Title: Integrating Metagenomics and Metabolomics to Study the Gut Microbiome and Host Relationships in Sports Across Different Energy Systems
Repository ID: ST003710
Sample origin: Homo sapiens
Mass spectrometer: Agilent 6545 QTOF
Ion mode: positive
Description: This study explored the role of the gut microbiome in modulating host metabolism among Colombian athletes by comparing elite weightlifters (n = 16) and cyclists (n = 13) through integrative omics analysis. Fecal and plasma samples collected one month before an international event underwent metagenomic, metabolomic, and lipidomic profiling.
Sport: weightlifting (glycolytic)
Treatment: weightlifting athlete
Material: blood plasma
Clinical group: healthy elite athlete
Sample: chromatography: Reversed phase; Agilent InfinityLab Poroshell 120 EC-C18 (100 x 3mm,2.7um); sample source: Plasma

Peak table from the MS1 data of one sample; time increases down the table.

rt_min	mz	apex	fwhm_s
0.23	56.942	1.3e3	12
0.47	97.953	1.3e3	6
0.49	55.935	2.5e3	7
0.52	102.092	1.6e3	4
0.56	959.965	5.6e3	4
0.57	214.057	2.8e3	4
0.59	82.945	3.6e3	3
0.61	164.930	2.8e3	4
0.62	390.991	8.6e3	4
0.62	146.118	8.2e3	3
0.62	269.048	5.6e3	4
0.62	369.010	5.6e3	4
0.62	279.057	4.7e3	3
0.62	389.974	2.9e3	4
0.62	405.947	2.6e3	5
0.62	169.058	1.9e3	5
0.64	85.029	8.5e3	4
0.64	959.198	7.2e3	3
0.64	485.360	3.8e3	4
0.64	194.118	3.1e3	4
0.64	241.155	2.9e3	4
0.64	170.118	1.7e3	5
0.64	211.068	1.3e3	5
0.66	974.155	1.0e4	5
0.66	136.076	9.6e3	4
0.66	98.984	6.4e3	18
0.66	682.064	6.1e3	4
0.66	119.049	4.8e3	4
0.66	990.129	4.5e3	4
0.66	135.045	4.0e3	4
0.66	367.992	3.8e3	4
0.66	698.037	3.8e3	5
0.66	105.071	1.5e3	5
0.66	165.055	1.5e3	4
0.66	158.045	1.4e3	13
0.66	248.126	1.4e3	8
0.66	976.159	1.3e3	4
0.66	658.084	1.2e3	4
0.67	623.136	9.7e3	6
0.67	676.054	9.4e3	6
